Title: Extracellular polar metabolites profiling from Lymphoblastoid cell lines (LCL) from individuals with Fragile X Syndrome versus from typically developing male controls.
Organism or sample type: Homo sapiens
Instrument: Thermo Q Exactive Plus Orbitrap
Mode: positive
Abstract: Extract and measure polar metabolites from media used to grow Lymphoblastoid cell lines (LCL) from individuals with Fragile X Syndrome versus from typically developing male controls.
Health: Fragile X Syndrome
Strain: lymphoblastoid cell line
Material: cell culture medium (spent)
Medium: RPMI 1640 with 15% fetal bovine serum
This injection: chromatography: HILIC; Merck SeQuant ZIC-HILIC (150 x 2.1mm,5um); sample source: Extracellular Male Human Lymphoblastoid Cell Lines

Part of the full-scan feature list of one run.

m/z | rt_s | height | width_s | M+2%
116.053 | 46 | 2.4e4 | 12 | -
71.050 | 46 | 2.3e4 | 10 | -
436.341 | 46 | 2.3e4 | 13 | -
130.167 | 46 | 2.0e4 | 7 | -
174.131 | 46 | 2.0e4 | 18 | -
130.154 | 47 | 8.9e4 | 42 | -
130.164 | 47 | 8.1e4 | 42 | -
154.061 | 47 | 2.5e4 | 16 | -
212.164 | 48 | 2.8e4 | 38 | -
168.175 | 48 | 2.5e4 | 16 | -
135.080 | 48 | 2.3e4 | 13 | -
114.104 | 50 | 3.4e4 | 25 | -
126.074 | 50 | 3.0e4 | 26 | -
213.123 | 50 | 2.9e4 | 18 | -
210.124 | 50 | 2.5e4 | 12 | -
88.073 | 51 | 2.6e4 | 22 | -
195.113 | 53 | 3.2e4 | 64 | -
211.180 | 53 | 2.5e4 | 6 | -
224.881 | 54 | 3.8e4 | 101 | -
74.099 | 54 | 3.5e4 | 20 | -
184.133 | 54 | 3.3e4 | 7 | -
680.478 | 54 | 3.0e4 | 44 | -
178.086 | 54 | 2.9e4 | 47 | -
176.082 | 54 | 2.6e4 | 13 | -
227.175 | 54 | 2.5e4 | 45 | -
160.109 | 56 | 4.1e4 | 64 | -
225.123 | 56 | 3.1e4 | 64 | -
215.154 | 56 | 2.9e4 | 7 | -
174.149 | 56 | 2.9e4 | 9 | -
388.253 | 56 | 2.6e4 | 58 | -
180.077 | 56 | 1.9e4 | 9 | -
211.108 | 57 | 3.6e4 | 34 | -
156.113 | 57 | 3.1e4 | 7 | -
198.112 | 57 | 2.5e4 | 41 | -
850.781 | 57 | 2.5e4 | 13 | -
124.039 | 57 | 2.4e4 | 25 | -
200.128 | 57 | 2.3e4 | 7 | -
187.144 | 57 | 1.9e4 | 10 | -
319.895 | 59 | 3.8e4 | 89 | -
111.075 | 59 | 3.2e4 | 38 | -
198.185 | 59 | 2.3e4 | 7 | -
201.160 | 59 | 2.1e4 | 9 | -
161.165 | 60 | 2.6e4 | 20 | -
186.124 | 60 | 2.4e4 | 12 | -
151.123 | 62 | 2.0e4 | 12 | -
145.985 | 63 | 3.5e4 | 13 | -
79.022 | 63 | 3.2e4 | 53 | -
158.081 | 63 | 2.5e4 | 18 | -
192.088 | 63 | 2.3e4 | 19 | -
131.126 | 63 | 2.0e4 | 13 | -
206.067 | 65 | 2.9e4 | 64 | -
230.175 | 65 | 2.8e4 | 15 | -
218.103 | 65 | 2.8e4 | 28 | -
369.383 | 65 | 2.3e4 | 34 | -
196.108 | 67 | 3.2e4 | 38 | -
680.479 | 67 | 3.1e4 | 19 | -
139.061 | 67 | 2.7e4 | 34 | -
147.080 | 67 | 2.4e4 | 10 | -
166.123 | 67 | 2.3e4 | 10 | -
211.144 | 67 | 2.0e4 | 13 | -
344.227 | 69 | 3.4e4 | 34 | -
114.104 | 69 | 3.3e4 | 29 | -
183.088 | 69 | 3.1e4 | 26 | -
232.119 | 69 | 2.8e4 | 64 | -
212.118 | 69 | 2.7e4 | 16 | -
150.112 | 69 | 2.6e4 | 25 | -
203.183 | 69 | 2.5e4 | 34 | -
160.097 | 70 | 3.1e4 | 61 | -
205.086 | 70 | 3.1e4 | 15 | -
88.079 | 70 | 2.9e4 | 12 | -
241.179 | 70 | 2.7e4 | 23 | -
133.076 | 72 | 3.2e4 | 16 | -
215.158 | 72 | 3.0e4 | 22 | -
162.907 | 72 | 3.0e4 | 9 | -
138.128 | 72 | 2.7e4 | 15 | -
168.138 | 73 | 2.6e4 | 15 | -
140.143 | 73 | 2.5e4 | 23 | -
226.180 | 73 | 2.2e4 | 25 | -
155.047 | 73 | 2.0e4 | 13 | -
197.103 | 75 | 3.0e4 | 26 | -
133.063 | 75 | 3.0e4 | 28 | -
170.081 | 75 | 2.8e4 | 48 | -
194.104 | 75 | 2.5e4 | 15 | -
154.134 | 75 | 2.3e4 | 12 | -
186.112 | 75 | 2.3e4 | 13 | -
174.131 | 75 | 2.2e4 | 15 | -
194.905 | 76 | 3.7e4 | 101 | -
186.124 | 76 | 2.9e4 | 29 | -
429.278 | 76 | 2.9e4 | 48 | -
180.077 | 76 | 2.8e4 | 10 | -
164.067 | 78 | 3.3e4 | 60 | -
133.134 | 78 | 2.3e4 | 22 | -
312.362 | 79 | 3.3e4 | 61 | -
164.143 | 79 | 2.6e4 | 15 | -
83.050 | 81 | 2.7e4 | 20 | -
168.946 | 82 | 5.2e4 | 51 | -
160.984 | 82 | 3.1e4 | 50 | -
168.175 | 82 | 2.7e4 | 32 | -
142.061 | 82 | 2.0e4 | 10 | -
204.124 | 84 | 3.2e4 | 38 | -
120.102 | 84 | 3.0e4 | 47 | -
198.124 | 84 | 2.8e4 | 70 | -
74.072 | 84 | 2.6e4 | 15 | -
492.404 | 84 | 2.4e4 | 12 | -
221.074 | 84 | 2.3e4 | 19 | -
139.018 | 84 | 2.2e4 | 7 | -
365.206 | 84 | 2.2e4 | 7 | -
206.154 | 85 | 1.1e5 | 53 | -
105.111 | 85 | 3.9e4 | 18 | -
76.076 | 85 | 3.7e4 | 34 | -
152.107 | 85 | 3.2e4 | 41 | -
140.118 | 85 | 3.2e4 | 18 | -
170.129 | 85 | 3.1e4 | 26 | -
191.085 | 85 | 3.0e4 | 9 | -
206.025 | 85 | 3.0e4 | 10 | -
340.393 | 85 | 2.8e4 | 37 | -
157.994 | 85 | 2.2e4 | 19 | -
313.285 | 85 | 2.2e4 | 9 | -
155.997 | 86 | 3.1e4 | 15 | -
902.813 | 86 | 2.8e4 | 28 | -
71.069 | 86 | 2.5e4 | 47 | -
197.103 | 86 | 2.1e4 | 12 | -
216.124 | 88 | 4.4e4 | 77 | -
188.129 | 88 | 3.7e4 | 79 | -
311.305 | 88 | 3.5e4 | 31 | -
126.077 | 88 | 3.4e4 | 76 | -
178.086 | 88 | 2.6e4 | 25 | -
192.088 | 88 | 2.5e4 | 7 | -
209.103 | 88 | 2.3e4 | 38 | -
475.316 | 88 | 2.0e4 | 6 | -
75.094 | 89 | 3.0e4 | 34 | -
162.907 | 89 | 2.3e4 | 22 | -
159.168 | 89 | 2.3e4 | 16 | -
237.196 | 91 | 3.2e5 | 66 | -
163.112 | 91 | 3.8e4 | 85 | -
93.041 | 91 | 2.5e4 | 31 | -
174.007 | 92 | 3.0e4 | 77 | -
89.073 | 92 | 2.2e4 | 13 | -
232.169 | 94 | 3.0e4 | 76 | -
88.051 | 94 | 2.3e4 | 23 | -
71.050 | 95 | 3.4e4 | 66 | -
184.133 | 95 | 3.0e4 | 7 | -
168.102 | 95 | 2.1e4 | 12 | -
234.185 | 97 | 3.3e4 | 83 | -
194.103 | 97 | 2.9e4 | 12 | -
84.064 | 97 | 2.7e4 | 34 | -
904.829 | 97 | 2.5e4 | 10 | -
140.069 | 98 | 4.1e4 | 42 | -
114.104 | 98 | 3.0e4 | 7 | -
198.112 | 98 | 2.7e4 | 32 | -
182.129 | 98 | 2.5e4 | 13 | -
196.108 | 101 | 3.0e4 | 15 | -
221.074 | 101 | 2.7e4 | 16 | -
127.073 | 101 | 2.7e4 | 19 | -
88.095 | 101 | 2.4e4 | 36 | -
231.206 | 101 | 2.4e4 | 13 | -
132.166 | 101 | 2.2e4 | 22 | -
180.077 | 101 | 2.0e4 | 15 | -
88.079 | 102 | 3.1e4 | 18 | -
227.175 | 102 | 3.0e4 | 41 | -
152.118 | 102 | 3.0e4 | 10 | -
114.104 | 102 | 2.9e4 | 7 | -
185.184 | 102 | 2.9e4 | 45 | -
183.088 | 102 | 2.8e4 | 34 | -
207.124 | 102 | 2.7e4 | 16 | -
176.082 | 102 | 2.6e4 | 34 | -
285.334 | 102 | 2.2e4 | 15 | -
238.199 | 104 | 5.0e4 | 61 | -
152.093 | 104 | 3.5e4 | 58 | -
131.081 | 104 | 3.2e4 | 99 | -
153.113 | 104 | 3.0e4 | 23 | -
283.175 | 104 | 2.8e4 | 34 | -
215.175 | 104 | 2.7e4 | 19 | -
156.113 | 104 | 2.6e4 | 15 | -
86.084 | 104 | 2.5e4 | 13 | -
163.086 | 104 | 2.5e4 | 18 | -
202.207 | 104 | 2.2e4 | 16 | -
130.032 | 105 | 3.1e4 | 34 | -
135.080 | 105 | 2.8e4 | 20 | -
138.128 | 105 | 2.6e4 | 10 | -
150.077 | 105 | 2.5e4 | 12 | -
197.103 | 105 | 2.4e4 | 9 | -
241.179 | 105 | 2.2e4 | 15 | -
314.268 | 105 | 2.1e4 | 15 | -
203.121 | 105 | 2.0e4 | 12 | -
250.051 | 107 | 3.2e4 | 55 | -
197.128 | 107 | 2.9e4 | 19 | -
160.109 | 107 | 2.9e4 | 13 | -
207.017 | 107 | 2.3e4 | 10 | -
343.295 | 107 | 1.8e4 | 10 | -
182.190 | 108 | 4.5e4 | 42 | -
188.129 | 108 | 3.5e4 | 7 | -
161.165 | 108 | 3.4e4 | 28 | -
125.090 | 108 | 3.3e4 | 83 | -
154.134 | 108 | 2.3e4 | 13 | -
163.123 | 110 | 2.8e4 | 29 | -
140.093 | 110 | 2.8e4 | 13 | -
211.108 | 110 | 2.7e4 | 35 | -
133.086 | 110 | 2.5e4 | 29 | -
140.118 | 110 | 2.0e4 | 9 | -
486.345 | 111 | 1.3e5 | 10 | -
371.351 | 111 | 1.1e5 | 9 | -
388.378 | 111 | 5.5e4 | 6 | -
186.149 | 111 | 2.4e4 | 13 | -
492.323 | 113 | 7.9e4 | 7 | -
205.108 | 113 | 3.6e4 | 111 | -
261.121 | 113 | 2.4e4 | 9 | -
475.297 | 114 | 8.3e4 | 10 | -
716.528 | 114 | 4.2e4 | 6 | -
168.158 | 114 | 3.6e4 | 9 | -
503.372 | 114 | 3.4e4 | 6 | -
155.997 | 114 | 2.5e4 | 13 | -
531.404 | 116 | 5.5e4 | 9 | -
406.388 | 116 | 5.3e4 | 13 | -
450.415 | 116 | 5.3e4 | 13 | -
517.388 | 116 | 4.9e4 | 7 | -
371.162 | 116 | 3.1e4 | 28 | -
663.453 | 117 | 1.8e5 | 13 | -
702.212 | 117 | 1.4e5 | 10 | 45
776.231 | 117 | 8.8e4 | 10 | -
680.479 | 117 | 7.8e4 | 12 | -
850.250 | 117 | 6.5e4 | 10 | -
610.183 | 117 | 5.1e4 | 19 | -
611.184 | 117 | 4.0e4 | 7 | -
174.149 | 117 | 3.7e4 | 58 | -
371.101 | 119 | 2.3e5 | 10 | -
309.159 | 119 | 1.9e5 | 7 | -
279.159 | 119 | 1.9e5 | 16 | -
628.194 | 119 | 1.9e5 | 9 | 45
223.063 | 119 | 1.6e5 | 10 | -
554.175 | 119 | 1.5e5 | 9 | 27
133.101 | 119 | 1.3e5 | 15 | -
190.050 | 119 | 1.3e5 | 12 | -
297.082 | 119 | 1.2e5 | 9 | -
355.069 | 119 | 1.0e5 | 9 | -
463.130 | 119 | 7.5e4 | 9 | -
684.202 | 119 | 7.3e4 | 20 | -
777.232 | 119 | 7.0e4 | 9 | -
167.034 | 119 | 6.8e4 | 9 | -
556.344 | 119 | 6.2e4 | 7 | -
337.200 | 119 | 6.1e4 | 10 | -
778.230 | 119 | 5.9e4 | 7 | -
806.568 | 119 | 5.2e4 | 12 | -
544.326 | 119 | 4.7e4 | 7 | -
121.029 | 119 | 4.4e4 | 7 | -
924.267 | 119 | 3.6e4 | 6 | -
244.190 | 119 | 3.3e4 | 10 | -
150.991 | 119 | 3.0e4 | 73 | -
529.247 | 120 | 2.4e5 | 10 | -
810.599 | 120 | 1.8e5 | 15 | -
422.383 | 120 | 1.7e5 | 12 | -
466.410 | 120 | 1.5e5 | 12 | -
420.331 | 120 | 9.5e4 | 12 | -
445.119 | 120 | 8.8e4 | 12 | -
554.461 | 120 | 7.9e4 | 10 | -
399.250 | 120 | 7.0e4 | 46 | -
584.262 | 120 | 6.6e4 | 7 | -
628.498 | 120 | 6.5e4 | 9 | -
784.583 | 120 | 6.2e4 | 12 | -
836.614 | 120 | 4.2e4 | 12 | -
480.425 | 120 | 4.0e4 | 9 | -
287.149 | 121 | 3.6e5 | 7 | -
760.584 | 121 | 3.1e5 | 13 | 14
438.378 | 121 | 3.0e5 | 9 | -
424.363 | 121 | 2.8e5 | 10 | -
482.405 | 121 | 2.5e5 | 10 | -
394.352 | 121 | 2.5e5 | 9 | -
468.389 | 121 | 2.4e5 | 10 | -
380.336 | 121 | 2.3e5 | 10 | -
452.394 | 121 | 2.3e5 | 9 | -
526.431 | 121 | 2.2e5 | 9 | -
408.368 | 121 | 2.2e5 | 10 | -
484.190 | 121 | 2.2e5 | 10 | -
364.342 | 121 | 2.1e5 | 10 | -
512.415 | 121 | 1.8e5 | 10 | -
585.270 | 121 | 1.8e5 | 9 | -
496.420 | 121 | 1.7e5 | 9 | -
333.299 | 121 | 1.6e5 | 10 | -
431.384 | 121 | 1.5e5 | 10 | -
363.310 | 121 | 1.5e5 | 9 | -
378.357 | 121 | 1.5e5 | 12 | -
570.457 | 121 | 1.4e5 | 10 | -
336.310 | 121 | 1.4e5 | 9 | -
377.325 | 121 | 1.3e5 | 9 | -
540.446 | 121 | 1.3e5 | 10 | -
505.411 | 121 | 1.3e5 | 9 | -
546.342 | 121 | 1.3e5 | 9 | -
510.436 | 121 | 1.3e5 | 10 | -
782.568 | 121 | 1.1e5 | 13 | -
786.599 | 121 | 1.1e5 | 12 | -
808.584 | 121 | 1.1e5 | 12 | -
584.472 | 121 | 1.0e5 | 9 | -
600.467 | 121 | 9.9e4 | 9 | -
547.218 | 121 | 9.4e4 | 9 | -
788.614 | 121 | 9.1e4 | 13 | -
347.315 | 121 | 9.0e4 | 7 | -
299.138 | 121 | 8.9e4 | 9 | -
614.483 | 121 | 8.9e4 | 10 | -
732.552 | 121 | 8.8e4 | 12 | -
758.569 | 121 | 8.1e4 | 10 | -
391.341 | 121 | 7.7e4 | 9 | -
532.290 | 121 | 7.0e4 | 9 | -
562.337 | 121 | 6.5e4 | 10 | -
392.373 | 121 | 6.3e4 | 15 | -
436.399 | 121 | 6.2e4 | 16 | -
658.509 | 121 | 5.9e4 | 9 | -
348.201 | 121 | 5.8e4 | 6 | -
834.599 | 121 | 5.7e4 | 7 | -
448.362 | 121 | 5.7e4 | 16 | -
340.284 | 121 | 5.0e4 | 15 | -
409.179 | 121 | 4.9e4 | 12 | -
297.242 | 121 | 3.2e4 | 10 | -
449.348 | 123 | 2.0e5 | 10 | -
319.284 | 123 | 1.7e5 | 9 | -
350.326 | 123 | 1.7e5 | 9 | -
332.069 | 123 | 1.5e5 | 9 | -
556.441 | 123 | 1.4e5 | 10 | -
460.269 | 123 | 1.3e5 | 7 | -
171.138 | 123 | 1.3e5 | 13 | -
149.060 | 123 | 1.2e5 | 13 | -
388.341 | 123 | 6.2e4 | 42 | -
448.327 | 123 | 5.8e4 | 7 | -
81.070 | 123 | 5.6e4 | 61 | -
644.493 | 123 | 5.4e4 | 13 | -
358.295 | 123 | 5.1e4 | 7 | -
488.358 | 123 | 4.5e4 | 6 | -
526.410 | 123 | 4.0e4 | 9 | -
314.269 | 123 | 3.9e4 | 12 | -
107.086 | 123 | 3.7e4 | 9 | -
91.055 | 124 | 1.6e5 | 38 | -
432.237 | 124 | 1.3e5 | 9 | -
387.180 | 124 | 7.9e4 | 6 | -
415.211 | 124 | 6.9e4 | 9 | -
369.351 | 124 | 6.6e4 | 10 | -
466.299 | 124 | 6.0e4 | 7 | -
209.153 | 124 | 5.9e4 | 33 | -
256.263 | 124 | 5.8e4 | 9 | -
734.568 | 124 | 5.8e4 | 10 | -
105.070 | 124 | 5.4e4 | 32 | -
356.279 | 124 | 3.4e4 | 7 | -
703.574 | 126 | 3.2e5 | 12 | -
228.232 | 126 | 1.4e5 | 13 | -
384.295 | 126 | 5.1e4 | 6 | -
123.081 | 127 | 1.3e5 | 22 | -
701.558 | 127 | 1.0e5 | 12 | -
163.075 | 127 | 9.5e4 | 16 | -
109.101 | 127 | 7.4e4 | 41 | -
74.098 | 127 | 7.3e4 | 33 | -
121.101 | 127 | 4.8e4 | 14 | -
228.196 | 129 | 3.4e5 | 13 | -
183.078 | 129 | 2.5e5 | 10 | -
98.984 | 129 | 1.5e5 | 9 | -
315.133 | 129 | 1.2e5 | 9 | -
300.216 | 129 | 8.6e4 | 7 | -
155.047 | 129 | 7.5e4 | 7 | -
174.131 | 129 | 7.4e4 | 14 | -
518.492 | 129 | 7.0e4 | 14 | -
193.159 | 129 | 6.6e4 | 9 | -
140.011 | 129 | 5.8e4 | 9 | -
211.180 | 129 | 5.2e4 | 76 | -
269.211 | 129 | 5.1e4 | 32 | -
211.169 | 129 | 4.5e4 | 6 | -
273.253 | 129 | 4.3e4 | 10 | -
606.343 | 129 | 4.3e4 | 6 | -
111.081 | 129 | 4.1e4 | 16 | -
244.227 | 129 | 3.6e4 | 6 | -
284.206 | 130 | 1.7e5 | 7 | -
332.279 | 130 | 1.6e5 | 10 | -
192.138 | 130 | 1.5e5 | 10 | -
309.227 | 130 | 1.3e5 | 7 | -
87.044 | 130 | 8.9e4 | 17 | -
400.305 | 130 | 6.0e4 | 7 | -
376.305 | 130 | 4.8e4 | 9 | -
400.268 | 130 | 4.6e4 | 6 | -
170.117 | 130 | 4.3e4 | 10 | -
464.282 | 132 | 3.3e5 | 9 | -
520.508 | 132 | 3.1e5 | 14 | -
219.122 | 132 | 1.6e5 | 7 | -
517.330 | 132 | 1.5e5 | 9 | -
295.176 | 132 | 1.2e5 | 9 | -
482.293 | 132 | 1.1e5 | 9 | -
236.149 | 132 | 6.8e4 | 9 | -
550.386 | 132 | 5.8e4 | 6 | -
97.065 | 132 | 5.6e4 | 22 | -
552.402 | 132 | 5.0e4 | 7 | -
123.117 | 132 | 4.5e4 | 12 | -
545.361 | 132 | 3.6e4 | 6 | -
714.261 | 133 | 2.6e5 | 10 | -
422.174 | 133 | 2.3e5 | 9 | -
291.116 | 133 | 1.9e5 | 9 | -
379.069 | 133 | 1.7e5 | 7 | -
190.126 | 133 | 1.6e5 | 11 | -
546.352 | 133 | 1.6e5 | 10 | -
142.032 | 133 | 1.5e5 | 6 | -
500.304 | 133 | 1.4e5 | 9 | -
352.132 | 133 | 1.4e5 | 7 | -
95.040 | 133 | 1.0e5 | 6 | -
208.108 | 133 | 8.7e4 | 7 | -
393.239 | 133 | 8.2e4 | 7 | -
165.102 | 133 | 7.9e4 | 16 | -
